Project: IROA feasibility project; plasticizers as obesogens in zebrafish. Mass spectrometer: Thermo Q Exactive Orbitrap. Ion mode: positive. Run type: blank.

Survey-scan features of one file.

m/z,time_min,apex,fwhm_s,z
233.190,14.56,2.5e4,3,-
286.309,14.56,2.3e4,5,-
90.507,14.56,2.9e4,3,-
310.309,14.56,7.0e4,3,1
350.303,14.56,6.3e4,3,1
373.198,14.56,3.1e4,3,-
351.215,14.56,2.4e4,3,-
285.242,14.56,2.4e4,3,-
177.127,14.56,2.2e4,2,-
207.080,14.56,1.8e4,3,-
221.153,14.57,8.6e4,3,1
328.320,14.57,4.6e4,3,-
183.174,14.57,2.5e4,34,-
207.174,14.58,2.9e4,5,-
408.236,14.58,1.6e4,3,-
468.388,14.59,6.5e4,3,1
265.252,14.59,3.6e4,3,-
279.232,14.59,2.5e4,3,-
89.506,14.60,2.9e4,35,-
433.987,14.60,2.4e4,6,-
374.196,14.60,2.1e4,6,-
307.189,14.60,1.6e4,13,-
388.212,14.60,5.0e4,7,1
105.033,14.60,3.1e4,7,-
319.223,14.60,2.7e4,3,-
118.065,14.60,1.6e4,8,-
297.241,14.61,1.0e5,3,1
331.223,14.61,5.8e4,4,1
121.065,14.61,2.0e4,10,-
183.101,14.61,4.0e4,4,-
326.267,14.61,3.0e4,4,1
509.404,14.61,2.5e4,6,1
531.384,14.61,2.1e4,5,1
81.520,14.62,9.9e4,3,-
434.466,14.62,2.7e4,14,1
91.027,14.63,2.6e4,2,-
90.506,14.63,2.5e4,1,-
443.238,14.64,8.7e4,7,1
125.096,14.64,2.5e4,7,-
273.206,14.64,1.0e5,3,1
295.189,14.64,5.1e4,3,-
403.247,14.65,1.1e5,7,1
90.507,14.65,2.9e4,1,-
290.232,14.65,2.3e4,3,-
433.991,14.65,2.7e4,6,-
256.263,14.65,1.8e4,4,-
387.213,14.66,2.2e4,3,-
347.220,14.66,1.7e4,3,-
424.364,14.66,1.1e5,2,1
429.317,14.66,3.5e4,3,-
407.337,14.66,2.4e4,2,-
81.520,14.67,9.6e4,3,-
223.096,14.67,3.0e4,5,-
270.278,14.68,1.6e4,2,-
85.076,14.68,5.0e4,1,-
299.257,14.69,8.0e4,7,1
321.239,14.69,1.6e4,8,-
487.357,14.70,5.6e4,6,1
91.054,14.70,5.3e4,1,-
465.378,14.70,3.8e4,9,1
83.042,14.70,2.5e4,2,-
212.053,14.71,5.2e4,3,-
91.027,14.71,2.0e4,10,-
71.085,14.71,1.7e4,4,-
358.201,14.72,5.5e4,3,1
84.058,14.72,4.7e4,24,-
351.099,14.72,2.7e4,3,-
121.028,14.72,2.2e4,3,-
324.217,14.72,1.2e5,3,1
91.054,14.72,8.7e4,2,-
317.114,14.72,3.6e4,2,-
342.167,14.72,1.8e4,2,-
220.595,14.72,1.7e4,2,-
190.050,14.73,8.9e4,3,1
283.262,14.73,4.5e4,3,-
310.200,14.73,3.6e4,3,-
344.184,14.73,2.2e4,2,-
297.239,14.73,1.3e5,3,1
83.040,14.73,3.4e4,25,-
292.283,14.73,3.1e4,3,-
289.236,14.73,2.4e4,2,-
387.213,14.73,2.1e4,3,-
228.269,14.74,9.1e4,5,1
135.101,14.74,3.2e4,3,-
363.309,14.75,8.5e4,3,1
385.290,14.75,7.2e4,3,1
81.521,14.76,8.8e4,4,-
421.351,14.77,6.5e4,7,1
405.262,14.77,2.0e4,2,-
213.185,14.78,4.7e4,3,-
187.169,14.78,3.2e4,8,-
273.206,14.78,2.5e4,3,-
853.244,14.78,2.1e4,25,-
443.332,14.78,1.3e5,6,1
570.456,14.78,4.3e4,6,1
855.206,14.80,1.9e4,18,1
271.227,14.81,2.9e4,3,-
191.070,14.81,2.2e4,3,-
102.066,14.81,1.9e4,7,-
429.089,14.81,1.7e4,1,-
508.188,14.82,6.4e4,3,1
224.063,14.82,4.4e4,3,-
494.173,14.82,4.1e4,3,-
225.059,14.82,3.3e4,2,-
501.087,14.82,2.7e4,3,1
449.114,14.82,2.0e4,3,-
495.170,14.82,1.9e4,2,-
168.055,14.82,1.6e4,2,-
303.252,14.82,6.8e4,3,1
85.076,14.82,6.6e4,1,-
71.085,14.82,2.2e4,7,-
90.507,14.83,2.9e4,4,-
281.049,14.83,2.7e4,3,-
285.242,14.83,3.5e4,4,-
209.190,14.83,2.9e4,4,-
364.342,14.83,1.6e4,5,-
341.265,14.84,1.3e5,3,1
852.253,14.84,3.6e4,29,-
119.086,14.84,1.8e4,5,-
227.200,14.84,5.7e4,5,-
169.194,14.86,2.3e4,3,-
81.521,14.86,7.0e4,4,-
85.076,14.86,6.1e4,1,-
299.256,14.86,5.5e4,3,1
850.252,14.86,5.0e4,27,-
210.221,14.86,4.5e4,3,-
434.457,14.86,2.8e4,8,-
71.085,14.86,2.8e4,3,-
195.122,14.86,1.7e4,21,-
851.252,14.87,4.4e4,26,-
381.261,14.87,2.3e4,3,-
85.101,14.87,3.2e4,12,-
84.058,14.88,4.1e4,3,-
344.225,14.88,1.8e4,3,-
366.206,14.88,1.7e4,3,-
452.355,14.88,1.7e4,8,-
238.198,14.89,9.2e4,5,-
239.201,14.89,2.9e4,8,-
74.060,14.89,1.2e5,24,-
71.085,14.89,1.8e4,3,-
329.210,14.90,4.4e4,3,-
111.080,14.90,1.8e4,5,-
405.262,14.90,3.2e4,2,-
344.316,14.91,1.9e4,3,-
445.253,14.91,1.8e4,2,-
85.076,14.93,6.6e4,1,-
287.221,14.93,1.9e4,3,-
83.056,14.93,2.8e4,6,-
111.519,14.93,2.0e4,4,-
483.406,14.94,3.1e4,6,-
292.283,14.94,1.0e5,3,1
352.332,14.94,1.8e4,13,-
239.236,14.95,2.3e4,5,-
408.329,14.95,1.9e4,7,-
141.091,14.95,3.1e4,4,-
321.240,14.96,2.4e4,3,-
378.355,14.96,2.1e4,7,1
89.060,14.96,1.7e4,25,-
454.277,14.96,1.9e4,3,-
299.257,14.96,1.1e5,3,1
85.076,14.96,7.8e4,1,-
151.096,14.96,5.2e4,17,-
84.057,14.96,4.8e4,3,-
339.289,14.97,4.3e4,6,1
71.085,14.97,2.0e4,5,-
90.507,14.98,3.2e4,5,-
84.058,14.98,4.3e4,3,-
367.188,14.98,2.1e4,2,-
261.184,14.99,7.7e4,3,1
433.992,15.00,4.1e4,14,-
381.260,15.01,1.7e4,5,-
83.041,15.02,3.6e4,21,-
90.507,15.03,2.7e4,4,-
71.085,15.03,2.0e4,4,-
304.248,15.04,4.6e4,3,-
309.203,15.04,4.9e4,3,1
218.072,15.04,3.6e4,3,-
287.221,15.05,2.8e4,3,-
403.231,15.05,1.3e5,3,1
425.216,15.05,4.8e4,3,1
329.160,15.05,1.8e4,2,-
366.373,15.06,6.8e4,19,-
81.520,15.06,5.8e4,5,-
306.299,15.06,8.9e4,7,1
311.255,15.06,1.1e5,7,1
107.070,15.06,3.7e4,5,-
90.507,15.06,3.3e4,4,-
301.215,15.07,6.4e4,3,1
289.273,15.07,1.2e5,6,1
316.284,15.07,3.1e4,102,-
253.252,15.07,2.0e4,18,-
242.248,15.07,1.9e4,11,-
367.375,15.08,2.2e4,16,-
281.247,15.08,2.5e4,13,-
526.429,15.08,2.5e4,3,1
321.239,15.08,1.8e4,3,-
299.257,15.09,8.9e4,3,1
83.056,15.09,2.3e4,2,-
85.076,15.09,8.3e4,1,-
255.232,15.10,4.8e4,9,1
